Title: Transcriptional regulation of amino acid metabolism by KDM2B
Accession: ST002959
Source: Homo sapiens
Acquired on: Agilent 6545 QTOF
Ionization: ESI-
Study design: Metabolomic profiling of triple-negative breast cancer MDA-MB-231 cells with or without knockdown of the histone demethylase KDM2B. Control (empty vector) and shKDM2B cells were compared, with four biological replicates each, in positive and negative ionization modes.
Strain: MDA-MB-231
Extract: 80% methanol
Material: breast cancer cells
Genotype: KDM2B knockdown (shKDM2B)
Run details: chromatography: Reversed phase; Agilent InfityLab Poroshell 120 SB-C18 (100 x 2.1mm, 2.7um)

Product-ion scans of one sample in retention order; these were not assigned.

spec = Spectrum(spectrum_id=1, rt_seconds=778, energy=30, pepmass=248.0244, peakList={
    130.0154: 1973,
    131.0124: 2168,
    173.0269: 1451,
    174.0244: 8848,
    175.0194: 5034,
    201.0221: 2242,
    202.0199: 10000,
    203.0153: 7603,
    206.9874: 1342,
    217.0329: 2307,
    218.0311: 8315,
    219.0268: 4473,
    226.9922: 2246,
    228.9901: 4307
})

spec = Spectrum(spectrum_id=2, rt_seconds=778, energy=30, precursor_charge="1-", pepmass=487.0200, peakList={
    207.0608: 556,
    272.9963: 526,
    274.9923: 514,
    302.9876: 4978,
    316.9870: 1305,
    322.9908: 10000,
    323.9959: 717,
    342.9962: 5210,
    346.9778: 657,
    363.0107: 1277,
    365.3969: 539,
    366.9854: 933,
    386.9926: 662,
    406.9940: 625
})

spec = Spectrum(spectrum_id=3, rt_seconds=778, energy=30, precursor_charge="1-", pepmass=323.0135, peakList={
    96.9683: 465,
    192.9899: 797,
    198.9983: 2505,
    216.9905: 3215,
    219.0058: 2402,
    234.9989: 470,
    236.9968: 629,
    242.9876: 928,
    254.9852: 2048,
    262.9947: 1547,
    282.9805: 10000,
    283.9828: 473,
    302.9850: 4363,
    303.9865: 602
})

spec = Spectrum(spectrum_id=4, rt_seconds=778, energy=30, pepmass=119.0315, peakList={
    70.9742: 10000,
    85.1129: 9365
})

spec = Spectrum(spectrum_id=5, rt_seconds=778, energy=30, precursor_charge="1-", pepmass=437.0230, peakList={
    216.9904: 925,
    252.9899: 1216,
    266.9863: 3313,
    271.0008: 696,
    272.9957: 10000,
    290.9867: 988,
    293.0022: 9810,
    313.0107: 4426,
    316.9870: 1230,
    332.9792: 1182,
    336.9909: 2788,
    356.9985: 1200,
    376.9947: 739,
    396.9954: 1163
})

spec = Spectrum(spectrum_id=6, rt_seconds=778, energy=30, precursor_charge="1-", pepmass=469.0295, peakList={
    129.8888: 574,
    212.9989: 592,
    216.9904: 623,
    264.9882: 989,
    278.9885: 2028,
    284.9979: 5874,
    298.9917: 697,
    305.0046: 10000,
    306.0074: 956,
    316.9817: 1382,
    325.0106: 4780,
    344.9818: 2460,
    348.9912: 734,
    408.9950: 1073
})

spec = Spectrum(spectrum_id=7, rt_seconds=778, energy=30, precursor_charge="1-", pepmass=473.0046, peakList={
    112.9848: 574,
    201.1808: 480,
    289.0099: 673,
    325.0105: 504,
    328.9808: 10000,
    329.9854: 584,
    348.9894: 5742,
    369.0008: 1212,
    372.9861: 664,
    392.9825: 737,
    411.7865: 651,
    413.0019: 673,
    452.9862: 577
})

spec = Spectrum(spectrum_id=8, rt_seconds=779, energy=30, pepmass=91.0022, peakList={
    70.0677: 10000,
    73.9117: 2527,
    77.4695: 2401,
    78.5867: 2551,
    82.4660: 2260
})

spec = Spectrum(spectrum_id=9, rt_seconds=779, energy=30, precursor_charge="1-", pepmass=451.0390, peakList={
    240.9881: 1552,
    246.9993: 2920,
    267.0058: 7783,
    278.9885: 2014,
    287.0118: 10000,
    294.9819: 1368,
    298.9917: 2169,
    306.9795: 8828,
    310.9926: 1465,
    326.9869: 6147,
    327.9931: 1426,
    346.9962: 3506,
    370.9922: 2046,
    432.0158: 1190
})

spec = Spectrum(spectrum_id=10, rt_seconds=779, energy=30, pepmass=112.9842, peakList={
    68.9943: 10000,
    71.1339: 514,
    112.9848: 600
})

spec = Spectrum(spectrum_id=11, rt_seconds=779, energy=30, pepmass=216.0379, peakList={
    85.0117: 166,
    86.0086: 933,
    87.0051: 275,
    130.0166: 183,
    152.9959: 278,
    166.9917: 181,
    171.0305: 773,
    176.9971: 341,
    194.9862: 258,
    197.0031: 418,
    197.1186: 200,
    198.0273: 180,
    199.0219: 611,
    216.0384: 10000
})

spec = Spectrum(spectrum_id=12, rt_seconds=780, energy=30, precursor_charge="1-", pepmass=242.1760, peakList={
    174.9559: 142,
    181.1587: 1342,
    182.1626: 130,
    198.1870: 118,
    223.0001: 74,
    224.1640: 372,
    225.1507: 3696,
    226.1535: 350,
    242.1776: 10000
})

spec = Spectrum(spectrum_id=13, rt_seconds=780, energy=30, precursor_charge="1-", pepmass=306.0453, peakList={
    130.0164: 1384,
    131.0119: 1752,
    173.0265: 1065,
    174.0240: 9097,
    175.0191: 10000,
    244.0280: 1521,
    244.9811: 1071,
    262.0383: 1866,
    263.0348: 1077,
    264.9916: 1091,
    266.9867: 3997,
    287.0390: 2610,
    288.0334: 6562,
    289.0325: 2297
})

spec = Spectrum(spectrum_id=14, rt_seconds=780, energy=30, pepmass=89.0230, peakList={
    60.9915: 1299,
    69.2614: 978,
    72.9484: 1342,
    83.6913: 1010,
    89.0231: 10000
})

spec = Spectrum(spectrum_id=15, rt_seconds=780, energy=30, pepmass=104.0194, peakList={
    59.0352: 2112,
    70.4408: 10000
})

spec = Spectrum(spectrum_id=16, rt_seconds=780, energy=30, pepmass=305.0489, peakList={
    69.8927: 1191,
    130.0167: 1740,
    131.0122: 1388,
    173.0268: 3281,
    174.0242: 10000,
    175.0191: 4578,
    216.9903: 1361,
    244.9825: 3223,
    261.0442: 1159,
    262.0383: 1698,
    264.9875: 3838,
    284.9983: 1754,
    287.0394: 5493,
    288.0336: 3740
})

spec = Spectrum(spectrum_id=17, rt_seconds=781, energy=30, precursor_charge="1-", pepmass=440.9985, peakList={
    248.9959: 406,
    264.9923: 418,
    266.9866: 1777,
    277.0101: 577,
    314.9840: 526,
    316.9803: 10000,
    317.9904: 514,
    336.9909: 2389,
    340.9874: 1256,
    360.9920: 494,
    380.9835: 427,
    400.9867: 872,
    415.4568: 360,
    440.9941: 475
})

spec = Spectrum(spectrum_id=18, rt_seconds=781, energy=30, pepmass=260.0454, peakList={
    128.0233: 536,
    129.0198: 5825,
    130.0166: 10000,
    131.0122: 2939,
    154.9915: 290,
    216.0382: 976,
    217.0328: 2915,
    218.0309: 1076,
    230.9849: 213,
    240.9881: 204,
    242.0349: 732,
    243.0307: 1516,
    260.0461: 973
})

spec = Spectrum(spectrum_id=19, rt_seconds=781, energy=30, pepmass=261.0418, peakList={
    129.0198: 2644,
    130.0166: 10000,
    131.0122: 6279,
    216.0386: 245,
    217.0357: 1677,
    218.0308: 2610,
    219.0265: 404,
    243.0303: 901,
    244.0290: 844,
    261.0429: 913
})

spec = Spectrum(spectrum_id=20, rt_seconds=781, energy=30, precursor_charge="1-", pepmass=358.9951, peakList={
    232.9857: 575,
    250.9942: 604,
    254.9856: 10000,
    255.9896: 453,
    274.9907: 1825,
    278.9848: 1945,
    290.9867: 581,
    298.9958: 2468,
    314.0318: 483,
    315.0265: 527,
    317.9850: 488,
    318.9824: 1638,
    338.9895: 1704,
    358.9905: 1886
})

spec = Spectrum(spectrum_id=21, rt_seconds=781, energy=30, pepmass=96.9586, peakList={
    71.6408: 240,
    78.9574: 6230,
    79.9556: 481,
    96.9584: 10000
})

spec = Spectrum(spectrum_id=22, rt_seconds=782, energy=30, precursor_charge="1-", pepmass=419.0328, peakList={
    228.9901: 2729,
    234.9989: 2551,
    248.9959: 2380,
    255.0054: 9478,
    266.9838: 3152,
    275.0102: 5483,
    290.9867: 1779,
    294.9819: 10000,
    298.9966: 2209,
    314.9893: 3445,
    318.9824: 3403,
    334.9939: 1591,
    358.9901: 1487,
    378.9882: 2061
})

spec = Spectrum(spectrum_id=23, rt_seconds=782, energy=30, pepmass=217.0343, peakList={
    85.0132: 54,
    86.0085: 552,
    87.0051: 607,
    94.9349: 59,
    130.0152: 53,
    144.0316: 250,
    145.0284: 53,
    152.9959: 87,
    171.0302: 214,
    172.0275: 568,
    197.0031: 107,
    199.0223: 275,
    200.0199: 367,
    217.0328: 10000
})

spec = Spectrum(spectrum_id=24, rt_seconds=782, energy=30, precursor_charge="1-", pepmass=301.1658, peakList={
    83.0487: 10000,
    127.0385: 1393,
    145.0502: 3508,
    173.1177: 8066,
    216.9874: 1384,
    221.0016: 1098,
    232.9823: 1910,
    236.9933: 1100,
    240.9881: 3223,
    252.9899: 1270,
    260.9988: 4375,
    280.9837: 2727,
    283.1540: 1119,
    301.1660: 6987
})

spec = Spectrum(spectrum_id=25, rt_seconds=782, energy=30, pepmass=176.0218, peakList={
    86.0085: 294,
    92.9946: 1644,
    113.0005: 1530,
    118.9645: 1322,
    130.0166: 877,
    131.0137: 583,
    136.1195: 259,
    146.9609: 10000,
    147.9647: 570,
    154.9915: 557,
    157.0096: 251,
    160.9758: 851,
    176.0228: 733
})

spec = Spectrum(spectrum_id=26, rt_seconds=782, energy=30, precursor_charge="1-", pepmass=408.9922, peakList={
    71.9269: 754,
    254.9903: 576,
    265.0087: 1031,
    282.9824: 1020,
    300.9876: 1109,
    304.9830: 10000,
    324.9859: 1865,
    328.9870: 1589,
    340.9814: 554,
    348.9912: 1144,
    368.9807: 523,
    388.9933: 814,
    408.9950: 578
})

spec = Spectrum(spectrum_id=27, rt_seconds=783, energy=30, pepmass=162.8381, peakList={
    92.9947: 434,
    117.9279: 160,
    118.9918: 1908,
    131.0123: 174,
    142.9910: 667,
    144.0313: 183,
    145.0284: 156,
    153.8756: 154,
    154.1131: 146,
    162.8379: 10000
})

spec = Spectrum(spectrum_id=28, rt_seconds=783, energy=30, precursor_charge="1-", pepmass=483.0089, peakList={
    142.0517: 1278,
    263.0918: 1218,
    269.2574: 1309,
    272.9963: 2106,
    279.0066: 6479,
    290.9867: 5024,
    293.0027: 1279,
    299.0133: 8433,
    310.9926: 2976,
    316.9870: 1237,
    318.9824: 9600,
    338.9895: 10000,
    358.9939: 6060,
    378.9952: 1506
})

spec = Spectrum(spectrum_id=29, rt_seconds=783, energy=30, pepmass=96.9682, peakList={
    69.7120: 1355,
    78.9574: 10000,
    79.9556: 651
})

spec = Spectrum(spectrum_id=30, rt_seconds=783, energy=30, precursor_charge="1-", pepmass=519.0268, peakList={
    70.0521: 1172,
    71.9622: 2395,
    74.9212: 1260,
    314.9837: 8555,
    328.9870: 2283,
    334.9944: 10000,
    343.3406: 1487,
    354.9961: 7217,
    355.1820: 1840,
    375.0030: 6118,
    395.0146: 1572,
    402.9743: 1786
})

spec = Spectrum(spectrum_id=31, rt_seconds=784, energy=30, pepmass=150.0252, peakList={
    87.0044: 382,
    104.0197: 6060,
    105.0159: 10000,
    106.9552: 437,
    122.9514: 696,
    130.0152: 3647,
    131.0121: 4102
})

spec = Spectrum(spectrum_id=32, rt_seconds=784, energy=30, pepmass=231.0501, peakList={
    59.0120: 276,
    86.0085: 531,
    87.0051: 537,
    92.9938: 318,
    99.9243: 362,
    102.0036: 305,
    115.9193: 226,
    130.9909: 298,
    171.0069: 227,
    182.9878: 712,
    187.8707: 424,
    190.9916: 1022,
    210.9992: 1215,
    231.0515: 10000
})

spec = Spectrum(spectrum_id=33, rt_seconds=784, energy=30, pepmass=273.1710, peakList={
    59.0124: 2122,
    129.0198: 2207,
    130.0166: 1423,
    143.0348: 1005,
    144.0313: 784,
    169.0074: 1111,
    193.1601: 1166,
    211.1706: 4268,
    212.9959: 605,
    213.1492: 10000,
    232.9855: 2673,
    252.9888: 2482,
    255.1600: 1808,
    273.1718: 5259
})

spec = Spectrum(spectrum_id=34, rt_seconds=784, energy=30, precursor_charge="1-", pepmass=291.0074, peakList={
    129.0198: 1582,
    130.0156: 4577,
    131.0124: 7271,
    144.0313: 2515,
    145.0282: 8179,
    186.9974: 10000,
    204.9887: 5855,
    207.0043: 4885,
    218.0310: 2047,
    230.9882: 2434,
    244.0292: 1545,
    245.0266: 1856,
    250.9942: 3838,
    270.9764: 9453
})

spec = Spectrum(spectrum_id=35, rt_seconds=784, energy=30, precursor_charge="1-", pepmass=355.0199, peakList={
    204.9881: 2534,
    210.9993: 4287,
    228.9868: 2119,
    231.0046: 8159,
    248.9959: 2262,
    251.0131: 2847,
    254.9903: 2313,
    266.9865: 5605,
    270.9796: 2266,
    274.9919: 4675,
    286.9934: 1719,
    294.9783: 10000,
    314.9835: 7808,
    334.9925: 5059
})

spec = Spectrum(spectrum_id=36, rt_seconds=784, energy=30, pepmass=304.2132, peakList={
    130.0166: 1077,
    131.0123: 1133,
    173.0269: 8057,
    174.0241: 10000,
    175.0189: 2356,
    181.0060: 1121,
    216.9904: 2255,
    243.0307: 1148,
    244.9825: 6216,
    261.0432: 2051,
    264.9913: 6802,
    284.9971: 2493,
    286.0406: 3896,
    287.0395: 6504
})

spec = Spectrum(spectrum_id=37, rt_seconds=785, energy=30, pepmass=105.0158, peakList={
    70.3685: 10000,
    72.1856: 2642,
    97.7162: 4055
})

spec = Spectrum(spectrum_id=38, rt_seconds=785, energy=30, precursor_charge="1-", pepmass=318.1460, peakList={
    118.9916: 1849,
    128.0095: 4368,
    174.0243: 779,
    214.9942: 787,
    232.1341: 8262,
    232.9857: 1298,
    238.9957: 1043,
    254.9864: 975,
    258.9995: 899,
    275.1395: 1020,
    278.9846: 2825,
    298.9953: 2081,
    301.0520: 710,
    318.1456: 10000
})

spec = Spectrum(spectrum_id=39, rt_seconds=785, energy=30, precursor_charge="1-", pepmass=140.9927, peakList={
    51.3631: 2842,
    63.6825: 2676,
    70.4458: 10000,
    76.6183: 3235,
    97.7217: 3665,
    129.1144: 3394,
    131.7794: 3120
})

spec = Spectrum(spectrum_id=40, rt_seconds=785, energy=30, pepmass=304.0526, peakList={
    130.0166: 1587,
    172.0296: 1382,
    173.0270: 8569,
    174.0242: 10000,
    175.0193: 1530,
    216.9908: 4075,
    243.0307: 1865,
    244.9826: 4929,
    261.0396: 2551,
    264.9919: 4773,
    282.9784: 2700,
    284.9993: 2668,
    286.0411: 5400,
    287.0389: 7925
})

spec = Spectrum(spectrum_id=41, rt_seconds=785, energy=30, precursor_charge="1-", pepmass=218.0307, peakList={
    70.9340: 108,
    86.0086: 287,
    87.0051: 640,
    131.0123: 85,
    144.0313: 115,
    145.0284: 96,
    172.0274: 372,
    173.0251: 460,
    178.9927: 54,
    200.0193: 189,
    201.0158: 144,
    218.0310: 10000
})

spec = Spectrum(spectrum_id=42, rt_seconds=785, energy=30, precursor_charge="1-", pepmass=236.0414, peakList={
    69.9205: 2063,
    102.9997: 4670,
    104.0195: 945,
    105.0156: 2341,
    131.0123: 845,
    152.9959: 1439,
    174.0243: 1685,
    175.0193: 1838,
    189.0363: 1959,
    197.0031: 817,
    214.9942: 1851,
    216.9905: 5718,
    218.0309: 10000,
    219.0265: 6118
})

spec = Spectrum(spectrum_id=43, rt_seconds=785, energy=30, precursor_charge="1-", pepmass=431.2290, peakList={
    125.0959: 3083,
    169.0867: 285,
    187.0965: 10000,
    188.1005: 368,
    243.0056: 238,
    261.1355: 3943,
    263.0109: 221,
    267.0045: 295,
    278.9841: 237,
    287.0118: 542,
    306.9795: 461,
    350.9847: 295,
    390.9949: 269,
    431.2270: 1404
})

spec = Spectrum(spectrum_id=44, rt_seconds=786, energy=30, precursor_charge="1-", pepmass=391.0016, peakList={
    216.9874: 795,
    244.9830: 401,
    254.9864: 382,
    264.9882: 555,
    266.9874: 10000,
    282.9824: 507,
    286.9927: 7441,
    290.9867: 977,
    302.9836: 447,
    304.9844: 471,
    306.9999: 469,
    330.9826: 1349,
    350.9910: 1254,
    370.9922: 826
})

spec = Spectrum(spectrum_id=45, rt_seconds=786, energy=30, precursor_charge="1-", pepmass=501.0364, peakList={
    56.0844: 986,
    80.0506: 881,
    290.9867: 3337,
    296.9955: 6763,
    310.9926: 1199,
    312.0983: 1031,
    317.0028: 10000,
    318.0065: 1117,
    328.9870: 2817,
    337.0113: 5444,
    356.9793: 3374,
    376.9877: 2202,
    461.0012: 1124
})

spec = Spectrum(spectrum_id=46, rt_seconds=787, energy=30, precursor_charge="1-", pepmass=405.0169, peakList={
    70.9748: 1451,
    231.0049: 1098,
    240.9882: 3423,
    254.9855: 3555,
    260.9954: 8716,
    276.9883: 904,
    278.9841: 1344,
    281.0016: 10000,
    298.9917: 876,
    301.0074: 1799,
    304.9844: 2050,
    324.9939: 2756,
    344.9818: 1151,
    364.9931: 2242
})

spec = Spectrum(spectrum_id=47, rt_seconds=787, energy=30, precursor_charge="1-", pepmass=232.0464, peakList={
    86.0085: 207,
    87.0050: 603,
    99.9243: 219,
    101.0209: 263,
    102.0039: 521,
    102.9997: 190,
    115.9193: 359,
    116.9945: 186,
    182.9878: 177,
    187.0430: 159,
    187.8707: 333,
    190.9915: 200,
    210.9992: 312,
    232.0474: 10000
})

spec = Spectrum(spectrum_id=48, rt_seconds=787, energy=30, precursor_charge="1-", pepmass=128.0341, peakList={
    50.2973: 3218,
    71.6902: 7935,
    80.5695: 3064,
    124.4995: 3113,
    128.0344: 10000
})

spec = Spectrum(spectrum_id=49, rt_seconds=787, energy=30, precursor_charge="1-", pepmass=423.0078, peakList={
    83.9483: 408,
    278.9881: 8140,
    298.9911: 10000,
    302.9886: 602,
    314.9893: 458,
    318.9991: 2487,
    322.9970: 427,
    339.0072: 466,
    342.9849: 1284,
    362.9844: 920,
    376.2528: 1715,
    378.8343: 456,
    382.9875: 698,
    402.9819: 448
})

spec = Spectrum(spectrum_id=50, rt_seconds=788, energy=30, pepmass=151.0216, peakList={
    69.9543: 1248,
    104.0198: 1572,
    105.0159: 10000,
    122.9501: 379,
    130.0166: 1138,
    131.0122: 3916
})

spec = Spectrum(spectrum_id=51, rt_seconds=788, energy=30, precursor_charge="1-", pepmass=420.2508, peakList={
    340.9783: 278,
    374.2464: 10000,
    375.2509: 999
})

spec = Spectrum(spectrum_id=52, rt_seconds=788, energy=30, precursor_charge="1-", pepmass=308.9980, peakList={
    131.0123: 1101,
    204.9879: 10000,
    218.0310: 973,
    219.0268: 978,
    224.9966: 7100,
    228.9901: 1372,
    242.9876: 1777,
    245.0230: 793,
    248.9959: 1704,
    267.9879: 1026,
    268.9818: 2280,
    288.9879: 2637,
    291.0338: 799,
    309.0003: 3123
})

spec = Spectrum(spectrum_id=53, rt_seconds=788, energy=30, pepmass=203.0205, peakList={
    129.0198: 718,
    130.0166: 1788,
    157.0152: 3552,
    158.0108: 10000,
    174.0223: 239,
    182.9857: 297
})

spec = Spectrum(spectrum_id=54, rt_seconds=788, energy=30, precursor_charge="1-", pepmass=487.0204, peakList={
    131.9316: 449,
    231.9301: 490,
    249.2533: 453,
    272.9963: 554,
    302.9881: 4231,
    316.9870: 789,
    322.9913: 10000,
    323.9959: 872,
    330.9312: 538,
    342.9988: 5850,
    363.0050: 2467,
    423.6565: 556
})

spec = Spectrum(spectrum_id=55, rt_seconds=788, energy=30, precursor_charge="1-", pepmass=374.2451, peakList={
    69.9904: 51,
    374.2464: 10000
})

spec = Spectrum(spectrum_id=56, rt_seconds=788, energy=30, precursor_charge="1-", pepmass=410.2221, peakList={
    302.9836: 4402,
    305.9871: 9395,
    306.9795: 3672,
    310.9926: 3665,
    330.9769: 5610,
    350.9910: 10000,
    370.9922: 6724
})

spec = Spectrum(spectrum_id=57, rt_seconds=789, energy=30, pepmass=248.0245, peakList={
    130.0152: 1804,
    131.0117: 1971,
    173.0264: 2159,
    174.0244: 8711,
    175.0192: 5020,
    201.0212: 1713,
    202.0197: 10000,
    203.0148: 5933,
    217.0351: 2362,
    218.0308: 8032,
    219.0266: 4187,
    220.0295: 1714,
    226.9950: 1630,
    228.9898: 3276
})

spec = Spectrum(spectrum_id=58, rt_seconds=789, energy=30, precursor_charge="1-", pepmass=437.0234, peakList={
    61.9867: 6074,
    112.9848: 1229,
    216.9904: 1454,
    266.9874: 3743,
    271.0008: 1450,
    272.9955: 10000,
    286.9934: 1526,
    293.0034: 8462,
    304.9844: 1606,
    313.0092: 5264,
    316.9870: 1619,
    332.9792: 1170,
    336.9917: 3005,
    416.9952: 1197
})

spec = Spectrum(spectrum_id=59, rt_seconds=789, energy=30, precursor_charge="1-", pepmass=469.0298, peakList={
    264.9923: 1071,
    278.9841: 1643,
    284.9973: 6899,
    298.9917: 1199,
    302.9886: 863,
    305.0046: 10000,
    316.9817: 2046,
    320.9966: 852,
    325.0110: 5703,
    328.9870: 1057,
    345.0132: 2595,
    348.9912: 1232,
    368.9807: 776,
    428.9912: 931
})

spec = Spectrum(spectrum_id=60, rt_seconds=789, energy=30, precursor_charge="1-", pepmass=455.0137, peakList={
    112.9837: 646,
    209.0792: 599,
    268.1961: 610,
    272.2704: 632,
    288.9913: 729,
    290.9868: 9927,
    304.9844: 797,
    310.9921: 10000,
    330.9998: 5337,
    334.9765: 851,
    351.0034: 806,
    354.9853: 1327,
    374.9892: 1331,
    394.9923: 644
})

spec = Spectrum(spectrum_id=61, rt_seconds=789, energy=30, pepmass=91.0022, peakList={
    56.9329: 5537,
    62.0121: 5654,
    71.9854: 10000
})

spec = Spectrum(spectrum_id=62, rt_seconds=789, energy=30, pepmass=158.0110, peakList={
    86.9928: 529,
    92.9938: 343,
    97.0644: 328,
    102.9878: 941,
    113.0589: 281,
    114.9877: 1476,
    129.0198: 853,
    130.0166: 10000,
    131.0123: 8833,
    148.0262: 293,
    158.0108: 2269
})

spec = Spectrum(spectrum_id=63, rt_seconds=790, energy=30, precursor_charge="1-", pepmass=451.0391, peakList={
    75.0074: 2009,
    234.8725: 1196,
    246.9993: 1489,
    267.0048: 6606,
    278.9885: 2634,
    287.0117: 10000,
    298.9917: 3271,
    306.9795: 8496,
    310.9926: 1461,
    326.9869: 6270,
    346.9962: 2742,
    350.9910: 1354,
    390.9876: 2080,
    410.9872: 1415
})

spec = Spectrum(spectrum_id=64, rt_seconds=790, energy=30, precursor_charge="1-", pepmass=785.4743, peakList={
    59.0395: 1938,
    70.0716: 10000,
    90.0640: 2505,
    223.7951: 2524,
    244.1088: 2360,
    410.7818: 2465,
    504.0038: 2532,
    613.0061: 2751
})

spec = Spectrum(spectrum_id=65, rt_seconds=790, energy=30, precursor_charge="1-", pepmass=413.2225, peakList={
    161.0436: 2380,
    170.9857: 2615,
    171.1236: 2401,
    243.0092: 2573,
    269.0229: 4602,
    279.7414: 2430,
    288.9913: 7061,
    306.9795: 2966,
    309.9962: 2439,
    312.9893: 3752,
    352.9828: 10000,
    372.9930: 3789,
    374.2465: 3250,
    392.9825: 4539
})

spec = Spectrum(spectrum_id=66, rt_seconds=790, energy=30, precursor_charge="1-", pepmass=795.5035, peakList={
    75.9622: 246,
    85.9510: 281,
    245.7778: 286,
    293.2932: 265,
    374.2461: 10000,
    375.2511: 759,
    552.1948: 269,
    644.7195: 346,
    723.2512: 312,
    785.2739: 286
})

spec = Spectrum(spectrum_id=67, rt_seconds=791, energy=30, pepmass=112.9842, peakList={
    68.9943: 10000,
    112.9837: 613
})

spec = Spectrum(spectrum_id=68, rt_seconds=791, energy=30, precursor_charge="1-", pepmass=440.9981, peakList={
    146.8461: 367,
    266.9880: 1702,
    294.9819: 614,
    316.9807: 10000,
    336.9919: 2321,
    340.9814: 717,
    400.9867: 421
})

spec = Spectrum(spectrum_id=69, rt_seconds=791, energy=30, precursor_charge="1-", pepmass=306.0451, peakList={
    130.0166: 1892,
    131.0122: 2374,
    173.0269: 1353,
    174.0240: 9307,
    175.0191: 10000,
    244.0287: 1104,
    244.9820: 1064,
    262.0383: 1891,
    263.0347: 995,
    264.9911: 1188,
    266.9867: 4453,
    287.0394: 2612,
    288.0335: 7324,
    289.0322: 2491
})

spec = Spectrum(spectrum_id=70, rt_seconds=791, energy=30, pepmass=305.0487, peakList={
    130.0166: 1375,
    131.0119: 954,
    173.0266: 3755,
    174.0240: 10000,
    175.0189: 4331,
    216.9904: 786,
    244.9825: 3052,
    261.0435: 1113,
    262.0381: 1506,
    264.9908: 2698,
    284.9981: 1290,
    286.0406: 1097,
    287.0390: 4597,
    288.0331: 4231
})

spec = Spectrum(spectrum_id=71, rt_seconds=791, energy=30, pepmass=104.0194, peakList={
    59.9770: 8863,
    86.2146: 9862,
    89.4823: 10000
})

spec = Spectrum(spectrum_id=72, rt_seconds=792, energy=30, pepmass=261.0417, peakList={
    129.0197: 2690,
    130.0165: 10000,
    131.0122: 5801,
    216.0385: 235,
    217.0329: 1665,
    218.0310: 2373,
    219.0265: 288,
    243.0307: 939,
    244.0255: 844,
    261.0394: 955
})

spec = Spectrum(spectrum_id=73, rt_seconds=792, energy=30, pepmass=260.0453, peakList={
    128.0234: 438,
    129.0198: 5913,
    130.0166: 10000,
    131.0122: 3052,
    154.9913: 283,
    174.9979: 260,
    216.0383: 939,
    217.0357: 3035,
    218.0309: 1147,
    240.9881: 213,
    242.0347: 935,
    243.0304: 1271,
    260.0461: 883
})

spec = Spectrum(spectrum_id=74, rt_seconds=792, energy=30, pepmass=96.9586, peakList={
    78.9574: 6904,
    79.9556: 428,
    96.9584: 10000
})

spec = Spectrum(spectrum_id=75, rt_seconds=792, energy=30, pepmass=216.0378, peakList={
    85.0125: 316,
    86.0085: 1067,
    87.0051: 343,
    125.0958: 145,
    129.0184: 166,
    131.0123: 166,
    152.9959: 192,
    166.9917: 179,
    171.0302: 425,
    193.7857: 168,
    194.9862: 183,
    197.0031: 418,
    199.0223: 409,
    216.0384: 10000
})

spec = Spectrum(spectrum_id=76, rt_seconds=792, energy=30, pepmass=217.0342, peakList={
    86.0085: 665,
    87.0052: 602,
    111.0063: 57,
    113.0030: 55,
    130.0166: 97,
    143.0348: 81,
    144.0313: 188,
    171.0297: 242,
    172.0274: 641,
    176.9948: 71,
    197.0031: 103,
    199.0212: 234,
    200.0192: 369,
    217.0328: 10000
})

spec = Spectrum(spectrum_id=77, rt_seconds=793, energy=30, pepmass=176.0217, peakList={
    51.9320: 201,
    92.9948: 1271,
    93.9849: 213,
    113.0007: 1299,
    118.9647: 1061,
    130.0166: 980,
    131.0137: 529,
    146.9608: 10000,
    147.9630: 523,
    154.9915: 360,
    160.9758: 1000,
    176.0228: 927
})

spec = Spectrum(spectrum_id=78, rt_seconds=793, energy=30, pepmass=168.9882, peakList={
    92.9938: 1090,
    120.9889: 978,
    128.9934: 1180,
    168.9888: 10000
})

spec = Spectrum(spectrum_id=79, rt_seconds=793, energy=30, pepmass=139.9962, peakList={
    53.0432: 9453,
    103.1407: 10000
})

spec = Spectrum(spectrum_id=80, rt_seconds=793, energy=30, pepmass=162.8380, peakList={
    71.9269: 190,
    76.1100: 119,
    89.0041: 160,
    92.9947: 198,
    118.9907: 1704,
    120.9246: 99,
    131.0123: 189,
    142.9927: 484,
    144.0313: 176,
    157.0301: 103,
    162.8379: 10000
})

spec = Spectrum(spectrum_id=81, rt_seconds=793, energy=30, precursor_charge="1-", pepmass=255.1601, peakList={
    53.0165: 309,
    65.9062: 285,
    92.9947: 672,
    151.0175: 408,
    170.9857: 1047,
    193.1577: 2881,
    194.1624: 347,
    194.9862: 854,
    211.1707: 2485,
    214.9957: 1642,
    226.9917: 319,
    234.9987: 1520,
    237.1496: 3486,
    255.1603: 10000
})

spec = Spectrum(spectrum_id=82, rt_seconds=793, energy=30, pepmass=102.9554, peakList={
    70.0087: 8584,
    90.4422: 10000,
    99.2250: 7466
})

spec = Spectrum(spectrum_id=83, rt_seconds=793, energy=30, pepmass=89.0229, peakList={
    56.1566: 1053,
    61.6933: 868,
    62.1281: 829,
    62.7825: 810,
    64.5502: 1152,
    80.6202: 857,
    81.9971: 1119,
    89.0233: 10000
})

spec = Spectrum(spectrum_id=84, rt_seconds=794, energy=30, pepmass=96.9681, peakList={
    78.9574: 10000,
    79.9558: 840
})

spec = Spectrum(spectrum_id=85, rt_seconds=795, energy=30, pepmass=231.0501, peakList={
    86.0085: 398,
    87.0051: 284,
    100.0239: 255,
    101.0209: 229,
    102.0036: 259,
    115.9193: 433,
    124.0474: 174,
    166.9917: 190,
    182.9878: 428,
    187.8707: 416,
    190.9909: 944,
    210.9992: 967,
    213.0755: 212,
    231.0514: 10000
})

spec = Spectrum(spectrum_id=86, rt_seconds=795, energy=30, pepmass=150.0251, peakList={
    68.9605: 365,
    104.0196: 7134,
    105.0159: 10000,
    130.0154: 3652,
    131.0123: 4805
})

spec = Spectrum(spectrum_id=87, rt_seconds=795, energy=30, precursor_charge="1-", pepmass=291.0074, peakList={
    130.0154: 8272,
    131.0122: 9391,
    144.0313: 2550,
    145.0284: 10000,
    186.9970: 9902,
    204.9890: 5253,
    207.0045: 5326,
    218.0310: 2568,
    230.9882: 1636,
    244.0292: 2197,
    245.0266: 2887,
    247.0582: 1999,
    250.9942: 3387,
    270.9758: 5832
})

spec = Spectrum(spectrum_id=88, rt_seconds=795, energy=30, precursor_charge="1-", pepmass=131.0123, peakList={
    53.2151: 2306,
    63.3282: 2350,
    64.4196: 2034,
    70.3612: 10000,
    87.0436: 2881
})

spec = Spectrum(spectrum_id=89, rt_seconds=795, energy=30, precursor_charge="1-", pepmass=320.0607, peakList={
    131.0123: 3403,
    174.0240: 8237,
    175.0197: 7627,
    188.0394: 5298,
    189.0362: 6177,
    214.9942: 3406,
    232.9823: 4072,
    254.9864: 4333,
    258.9995: 3840,
    260.9956: 4902,
    278.9854: 10000,
    281.0016: 3457,
    298.9917: 4529,
    302.0501: 8882
})

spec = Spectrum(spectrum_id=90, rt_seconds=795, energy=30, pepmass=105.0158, peakList={
    50.1494: 2141,
    69.7102: 10000,
    69.9194: 2096,
    72.9142: 2186,
    74.7836: 2189,
    80.2658: 2058,
    87.5535: 2434,
    87.9895: 2158,
    97.7235: 4539
})

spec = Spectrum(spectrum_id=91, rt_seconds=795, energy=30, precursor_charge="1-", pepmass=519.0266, peakList={
    172.9083: 900,
    310.2345: 877,
    314.9810: 4375,
    334.9931: 10000,
    354.9991: 7773,
    375.0030: 3022,
    393.0564: 845,
    394.9774: 1035,
    398.9911: 1294,
    464.8648: 888
})
